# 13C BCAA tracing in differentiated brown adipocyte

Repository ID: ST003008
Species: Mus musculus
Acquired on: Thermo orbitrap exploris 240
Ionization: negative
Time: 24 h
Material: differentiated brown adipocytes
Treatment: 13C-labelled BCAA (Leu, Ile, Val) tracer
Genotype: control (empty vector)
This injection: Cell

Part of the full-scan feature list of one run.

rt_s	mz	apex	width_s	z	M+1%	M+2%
388	740.9803	1.4e5	5	-	-	-
389	532.9828	6.6e5	8	-	-	-
389	386.0417	6.6e5	3	-	-	-
389	304.0392	5.8e5	3	-	-	-
389	141.0243	5.7e5	7	-	-	-
389	658.9759	4.0e5	7	-	-	-
389	565.9695	3.4e5	7	-	-	-
389	647.9722	3.4e5	5	-	-	-
389	277.0542	3.3e5	5	-	-	-
389	468.0449	3.2e5	3	-	-	-
389	141.0047	3.0e5	6	-	-	-
389	141.0270	2.9e5	6	-	-	-
389	161.0455	2.8e5	6	-	-	-
389	141.0314	2.6e5	7	-	-	-
389	141.0294	2.2e5	7	-	-	-
389	856.9445	1.9e5	7	-	-	-
389	722.4608	1.7e5	6	-	-	-
389	763.4621	1.7e5	6	-	-	-
389	233.0867	1.5e5	3	-	-	-
390	155.0018	1.1e6	20	-	-	-
390	122.0224	7.0e5	9	-	-	-
390	450.9797	5.7e5	9	-	-	-
390	222.0361	5.3e5	3	-	-	-
390	368.9763	5.0e5	11	-	-	-
390	504.9711	3.3e5	9	-	-	-
390	74.0247	3.0e5	5	-	-	-
390	235.1816	2.7e5	4	-	-	-
390	557.9535	2.4e5	3	-	-	-
390	524.9677	1.9e5	3	-	-	-
390	262.0285	1.4e5	4	-	-	-
390	610.9354	1.1e5	4	2	57	-
391	281.1079	7.7e5	8	-	-	-
391	286.9739	3.6e5	11	-	-	-
391	516.9517	3.2e5	7	-	-	-
391	158.0434	2.5e5	8	-	-	-
391	142.9962	2.4e5	13	-	-	-
391	622.9159	2.0e5	4	-	-	-
391	495.9462	1.0e5	4	-	-	-
391	114.9363	9.3e4	7	-	-	-
391	494.9696	7.9e4	3	-	-	-
392	202.0334	1.3e5	8	-	-	-
392	521.1019	1.3e5	3	-	-	-
392	540.9130	1.2e5	5	-	-	-
392	270.9426	9.3e4	11	-	-	-
392	556.9442	9.1e4	8	-	-	-
392	220.1191	9.1e4	3	-	-	-
392	475.9503	9.0e4	5	-	-	-
392	166.0226	3.7e5	3	-	-	-
392	204.9706	3.2e5	12	-	-	-
392	121.0295	3.1e5	5	-	-	-
392	434.9484	2.5e5	9	-	-	-
392	352.9450	1.8e5	11	-	-	-
392	101.9809	1.4e5	11	-	-	-
392	499.9115	7.5e4	3	-	-	-
393	100.9856	9.1e4	7	-	-	-
395	142.0203	9.9e5	6	-	-	-
395	265.0831	3.2e5	4	-	-	-
395	105.0099	1.0e5	3	-	-	-
397	193.0354	2.6e5	6	1	9	-
397	179.0380	1.3e5	3	-	-	-
397	203.0286	1.2e6	13	-	-	-
397	156.0279	7.6e5	4	1	4	-
397	94.9806	3.5e5	5	-	-	-
397	292.0164	3.4e5	6	-	-	-
397	116.9286	2.5e5	22	-	-	-
397	309.0400	2.4e5	5	1	12	8
397	120.0294	2.1e5	12	1	12	-
397	247.9900	2.1e5	3	-	-	-
397	201.0256	2.0e5	13	-	-	-
397	154.9474	1.8e5	6	-	-	-
397	72.0091	1.8e5	5	-	-	-
397	159.0023	1.6e5	3	-	-	-
397	521.1018	1.5e5	3	-	-	-
397	123.9021	1.5e5	12	-	-	-
397	232.9791	1.5e5	6	-	-	-
397	154.0622	1.5e5	5	-	-	-
397	196.9943	1.4e5	6	-	-	-
397	398.1777	1.3e5	5	-	-	-
397	150.0421	1.2e5	6	-	-	-
397	173.9574	1.2e5	6	-	-	-
397	114.9363	1.2e5	5	-	-	-
397	112.0153	1.0e5	6	-	-	-
397	232.9247	1.0e5	6	-	-	-
397	296.0988	1.0e5	5	-	-	-
397	215.0649	9.8e4	3	-	-	-
397	135.0299	9.0e4	4	-	-	-
397	174.9547	8.4e4	5	-	-	-
397	163.0248	7.7e4	8	-	-	-
398	235.9536	2.3e5	17	-	-	-
398	181.0480	8.8e4	17	-	-	-
399	101.0244	6.5e5	2	-	-	-
399	395.1780	1.0e5	6	-	-	-
399	126.9050	9.8e4	22	-	-	-
399	358.1350	9.8e4	5	-	-	-
399	195.9059	7.5e4	18	-	-	-
400	194.9059	5.5e5	18	-	-	-
400	302.0730	3.7e5	4	-	-	-
400	131.0463	1.7e5	3	-	-	-
400	115.0399	1.1e5	3	-	-	-
400	315.0809	9.6e4	13	-	-	-
